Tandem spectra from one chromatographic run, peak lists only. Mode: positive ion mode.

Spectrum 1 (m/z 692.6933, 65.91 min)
strong (>30%): 183.9815
medium (5-30%): 674.5344 403.2170 404.2982 675.6803 460.2476 459.3884 348.2176 347.2035
weak (<5%): 650.4410 486.4303 184.9165 656.3912 436.9225 634.5799 577.5463 505.5341

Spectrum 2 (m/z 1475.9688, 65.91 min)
strong (>30%): 274.9650 601.5098
medium (5-30%): 256.9548 95.0843 603.5256
weak (<5%): 599.4940 109.0997 263.2325 265.2488 176.9895 135.1147 875.4663 121.0992 123.1149 194.9999 149.1304

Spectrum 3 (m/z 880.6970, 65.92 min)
strong (>30%): 183.9799 739.7358 185.0023 821.6702
medium (5-30%): 624.6199 837.7037 862.7732 623.5873 600.5712 597.5516 793.5459 574.5361 577.4452 822.5278 816.9076 705.8716
weak (<5%): 820.7349 848.2573 445.3099 592.6076 186.0240 695.7732 598.6027 802.6962 641.4606 484.5254 594.5585 257.2565 642.5219 354.2540 544.2080 610.9618 593.6619 503.4460 278.9112 579.8555

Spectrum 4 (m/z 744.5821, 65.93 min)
strong (>30%): 183.9471
medium (5-30%): 603.5862 726.7083 684.5667 725.6483
weak (<5%): 504.3545 685.5862 683.6643 710.5603 480.4115

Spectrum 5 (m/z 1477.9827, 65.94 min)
strong (>30%): 274.9651 602.5132 601.5104
medium (5-30%): 603.5175 256.9549 275.9689 95.0840
weak (<5%): 265.2491 1297.4901 276.9706 604.5350 600.5026 1268.8370 176.9896 109.0995 121.0999 263.2314 135.1147 195.0003 599.5002 149.1308 876.4821

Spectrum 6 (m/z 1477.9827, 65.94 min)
strong (>30%): 876.5642 875.5929 602.5914 877.5475
medium (5-30%): 601.6179 874.5872 603.6193 878.5635 873.5359
weak (<5%): 858.5354 857.5857 600.6016 879.5439 604.7249 599.6180

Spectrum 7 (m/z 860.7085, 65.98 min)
strong (>30%): 184.0706
medium (5-30%): 185.0743
weak (<5%): 164.0058 385.2680 186.0759 817.5939

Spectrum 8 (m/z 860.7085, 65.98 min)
strong (>30%): 736.7412 184.0656 802.4661 496.3967 800.0603
medium (5-30%): 570.7879 673.7511 817.6818 772.5211 801.6592 385.3723 842.7744 457.4460 719.9031 825.0214 653.7076 184.9288 775.8304 562.2511 528.1979

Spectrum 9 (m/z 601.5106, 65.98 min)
strong (>30%): 95.0844 109.0998 121.0996 93.0688
medium (5-30%): 135.1150 97.1000 107.0842 123.1153 96.0877 149.1304 133.0994 91.0531 110.1031 119.0841 111.1155 137.1306 122.1029 105.0686 136.1184 163.1459 147.1149 161.1302 94.0721 124.1186 151.1462 175.1456 97.0637
weak (<5%): 111.0789 108.0875 265.2494 150.1338 263.2333 98.1033 134.1027 153.1254 247.2381

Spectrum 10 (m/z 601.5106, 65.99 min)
strong (>30%): 265.2983 320.2540 266.2714 264.1475 263.2369 319.2162 528.5939
medium (5-30%): 163.1449 321.3247 322.3459 248.2303 247.2938 175.1481 546.4382 133.0923 149.1698 245.2031 246.1606 510.6812 235.1902 177.1909 147.1440 137.1326 185.1588 302.3322 249.3012 193.1965
weak (<5%): 529.7776 164.1368 584.6453 279.1815 172.0497 136.0578 203.1421 161.1581 481.9618

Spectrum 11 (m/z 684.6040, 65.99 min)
strong (>30%): 467.4025 439.3723
medium (5-30%): 495.4334 411.3411 95.0844 183.1716 109.0998 211.2024 123.1152 155.1408
weak (<5%): 97.1000 523.4642 137.1307 359.0233 355.0652 165.1617 111.1155 239.2334 341.0139

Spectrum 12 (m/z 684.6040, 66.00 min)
strong (>30%): 467.4124 439.3843 495.4669
medium (5-30%): 411.3285 429.1538 523.5831
weak (<5%): 666.4974 355.1242

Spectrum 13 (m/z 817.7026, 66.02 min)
strong (>30%): 183.9876
medium (5-30%): 799.7524
weak (<5%): 184.9897

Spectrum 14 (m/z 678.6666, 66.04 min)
strong (>30%): 660.6561
medium (5-30%): 284.2908 312.3216 266.2804 294.3115 642.6450 302.3010
weak (<5%): 330.3317 95.0843 678.6666 109.0998

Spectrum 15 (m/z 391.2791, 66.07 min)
strong (>30%): 294.2957 373.2358 265.2129
medium (5-30%): 219.1804 312.3078 201.0682 195.2332 317.3694 299.2271 95.1179 315.2430 163.1731 347.1557 348.1709 355.3418 293.2166
weak (<5%): 121.0299 267.2529

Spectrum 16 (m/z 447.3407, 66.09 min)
strong (>30%): 149.0212
weak (<5%): 349.3613 286.3432 119.8699 321.7565 342.9557 93.1057 327.0657

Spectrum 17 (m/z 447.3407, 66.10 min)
strong (>30%): 289.1503 141.1404 429.4499
medium (5-30%): 307.1682 431.1364 401.3252 350.3483 268.2494 195.1128 387.1827 373.4528 359.1967 287.8001 369.1835 411.5072
weak (<5%): 207.0306 349.3703 265.2498 323.8990 319.3588 246.1931 435.1498 412.2486 111.1304 403.4954 333.2570 372.4179 439.1559 419.0975 438.0153

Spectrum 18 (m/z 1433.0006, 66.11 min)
strong (>30%): 1415.3427 1433.0192 1303.3137 906.6881 808.7041 1373.1854 1401.2965 535.4498 1369.8696 1361.1234
medium (5-30%): 858.7112 1315.0488 968.6178 1177.5906 575.7213 1369.1749 736.9156 518.6979 384.8487

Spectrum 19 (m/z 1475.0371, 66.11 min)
strong (>30%): 875.6215 873.5236 874.4573 876.4795 601.5641 602.5818
medium (5-30%): 599.5946 600.6552 877.5920 603.6721 900.6246 857.5479 899.1785 849.6346 1456.2478 855.5814 901.6234 871.6754 880.9233
weak (<5%): 577.5515 858.6134 847.6106 575.6065 872.5999 881.6340 625.5386 1381.4452 776.7335 886.7456 1414.9158 1192.6333 628.4479 824.8586

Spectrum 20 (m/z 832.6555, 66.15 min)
strong (>30%): 184.0707
medium (5-30%): 185.0743 186.0749 691.6420
weak (<5%): 124.9982 187.0782

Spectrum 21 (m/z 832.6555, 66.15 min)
strong (>30%): 691.7162
medium (5-30%): 690.7911 689.7084 184.0730
weak (<5%): 814.8397

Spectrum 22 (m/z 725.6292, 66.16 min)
strong (>30%): 725.6188 666.5413 365.3236 364.2162
medium (5-30%): 707.6086 682.5166 362.2834 708.5294 627.8387 361.2831 667.5911 696.8708 339.3652 390.3900 683.5460 706.7247
weak (<5%): 652.5806 648.4067 442.3357 312.3877 340.2531 649.6458 373.2435 511.1761 337.1217 299.1854 569.5397 664.4523 580.7361 469.4024 363.3624 173.1463 479.7946 543.5134 553.3996 562.5624

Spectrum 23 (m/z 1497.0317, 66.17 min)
strong (>30%): 897.6260 895.5649 1478.2402 748.7667 720.7097 898.6353 693.5123
medium (5-30%): 877.5863 879.5559 893.5454 694.3354 601.6731 892.4669 880.7211 721.8263 1436.5435 1248.3828 1451.0073 925.0363 904.1924 949.6879 722.7957 1399.3275 896.4866 908.8513 956.9508 985.8197 776.5939 876.6974 906.7339 935.6691 859.6913 1346.2993 917.7161 602.7592 1479.3514

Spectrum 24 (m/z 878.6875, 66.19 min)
strong (>30%): 184.0105
medium (5-30%): 819.7394 835.6978 737.7371 818.6349
weak (<5%): 695.8466 592.5289 604.5957 860.7363

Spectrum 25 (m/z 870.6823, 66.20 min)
strong (>30%): 183.9959
weak (<5%): 811.8582 852.7128 606.5885 492.4058 827.4215

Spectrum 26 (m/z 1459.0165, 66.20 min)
strong (>30%): 1440.9976 1402.6753 1165.7444 1370.1227 1410.7537
medium (5-30%): 866.6686 849.5870 997.6172 1391.5177 856.6371 872.4540 897.7052 881.7283 1398.7192 1178.7899 807.9564 1161.5836 524.6960 875.8040 679.2982 1176.9523 1254.3846 1399.9218 1315.1997 895.9055 869.6052 1145.9725 339.2065 544.1279 882.8801 923.2334 945.8998 885.6625 921.6450 584.5592 1247.2317

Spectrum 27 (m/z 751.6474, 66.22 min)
strong (>30%): 184.0705 185.0740
medium (5-30%): 186.0746 653.4825 388.2853 387.2823
weak (<5%): 187.0789 362.2761 361.2693 95.0845 364.2555 120.9646 180.9302 93.0684

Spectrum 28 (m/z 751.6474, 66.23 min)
strong (>30%): 653.5713 184.0532 733.7069 391.2727 364.3293 390.3378 185.0439 365.3353
medium (5-30%): 627.6484 387.3095 734.6608 388.3039 186.0650 732.7610 392.4039 693.6854 432.4924 708.6699 610.6851 706.7642 628.4637 709.7142 362.4138 707.6482 433.4194 566.6699 510.4753 511.3161 389.7116 626.6451 605.8583 499.3976 588.5165 716.4619 393.3864 360.4064

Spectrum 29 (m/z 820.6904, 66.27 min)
strong (>30%): 184.0704
medium (5-30%): 820.6901 185.0741 98.0951 186.0749 467.3657
weak (<5%): 551.4945 802.6763 124.9981

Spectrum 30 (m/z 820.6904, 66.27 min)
strong (>30%): 820.6956
medium (5-30%): 184.0300 467.3524 802.7531 761.5845 551.6006 564.5942 186.0761
weak (<5%): 760.8169 185.0274 504.4704 548.5842 640.7058 594.3368 314.3248 538.0921 495.5095 565.7853 563.9755 315.1355 647.6266 566.5950 535.5522 788.6145 534.3777 523.4851 465.4296 536.5453 468.4282 750.2245 722.9261 646.7537 493.5783 763.9899 582.9061 299.2793

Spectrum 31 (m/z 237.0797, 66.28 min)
strong (>30%): 116.9665 195.0332
medium (5-30%): 134.9767
weak (<5%): 152.9870 237.0801

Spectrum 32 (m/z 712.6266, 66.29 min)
strong (>30%): 551.5193 550.5248 412.3539 439.3610 413.3214 467.3891 440.4033 466.4035
medium (5-30%): 441.3895 695.6614 438.4099 411.4095 465.4633 549.6394 437.4553 523.5653
weak (<5%): 522.6562 694.8102 495.4140 468.4503 494.5732

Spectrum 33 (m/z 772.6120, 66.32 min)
strong (>30%): 184.0072
medium (5-30%): 754.6426 518.6794
weak (<5%): 659.5598 504.4883 712.5963 532.4050 395.1306

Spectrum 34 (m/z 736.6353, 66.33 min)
strong (>30%): 575.5057 437.4035 465.3854 719.5884
medium (5-30%): 547.4958
weak (<5%): 493.4302 467.4110 439.3762 519.4626 701.6311

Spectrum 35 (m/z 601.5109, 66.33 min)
strong (>30%): 601.5104 95.0844 109.0998 121.0995
medium (5-30%): 135.1149 123.1152 265.2489 97.1000 263.2331 149.1303 107.0841 93.0687 137.1305 111.1154 163.1459 133.0993 247.2384 175.1456 161.1303 147.1147 151.1460 119.0840 153.1252 165.1615
weak (<5%): 245.2231 105.0685 91.0531 177.1611 111.0790 99.0792 189.1608 97.0636 113.0946 139.1099 191.1762 167.1404

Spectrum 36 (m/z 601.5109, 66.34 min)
strong (>30%): 265.2088 319.2960 263.1092 321.3077 527.5663
medium (5-30%): 245.2565 509.5645 247.2469 163.1307 165.2009 301.2942 545.5967 135.0019 264.1180 177.1120 528.6119 151.0754 149.0780 191.1452 339.3447 171.1897 583.6412 189.1432 161.1459 320.3369 145.0255 179.1026 491.5176 173.0543 153.1023
weak (<5%): 131.0378 159.1120 132.9960 387.4389 303.3366 187.1352

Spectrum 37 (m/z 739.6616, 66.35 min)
strong (>30%): 453.4631 721.5035 578.6852
medium (5-30%): 593.7651 538.6936 539.5230 438.5108 440.4404 467.5144 722.6458 615.6600 468.7068 439.4367 577.6302 537.5963 679.4143 641.6584 425.4366 680.2966 619.7469
weak (<5%): 730.2322 681.5049 697.2904 441.4834 471.5043 549.6870 269.2677 503.5010 401.2997 251.1989 712.7312 454.1082 513.4384 551.4255 377.2137 169.1322

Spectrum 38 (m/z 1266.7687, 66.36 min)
strong (>30%): 1210.8345 1249.9559
medium (5-30%): 1249.0778 1105.9218 1097.4326 1019.0394 1182.1412 1257.4614 802.7715 1231.8892 1230.4584 1128.9320 1194.7881 1079.9750 644.7504 1234.7339 1165.8707 1205.3632 283.2015 1198.5431 1248.0240 1004.5883 1100.6422 673.6949 1212.1151 453.3419 691.4835 534.0571 390.2867 936.3440 642.4697 1206.3506 1072.6544 777.5594 1191.9595 1223.5205

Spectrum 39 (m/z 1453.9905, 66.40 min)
strong (>30%): 878.6637 850.5444 879.5522 877.7241 851.6333 849.5729 576.6125
medium (5-30%): 604.6264 575.6197 603.6321 876.9951 852.6232 875.5731 577.7963 605.7312 602.6083 832.4875 853.6429 858.6085 1436.4684
weak (<5%): 860.6715 861.5051 863.5291 880.6709 859.7344 831.5879 891.3932 787.0707 613.3274 521.6509

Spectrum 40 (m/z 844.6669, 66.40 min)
strong (>30%): 184.0371
medium (5-30%): 378.4134 827.1416
weak (<5%): 661.6127 264.2742 593.3655 587.8760 602.3019 746.8702 520.5385 785.8110 537.6021 465.2977 817.6539 633.1368 503.6118 478.7680

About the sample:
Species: Homo sapiens
Acquired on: LTQ Orbitrap Velos
Material: cultured lung cells, lipid extract
Strain: Calu-3
Treatment: pandemic H1N1 influenza virus (Cal04)
Time: 36 h
Extract: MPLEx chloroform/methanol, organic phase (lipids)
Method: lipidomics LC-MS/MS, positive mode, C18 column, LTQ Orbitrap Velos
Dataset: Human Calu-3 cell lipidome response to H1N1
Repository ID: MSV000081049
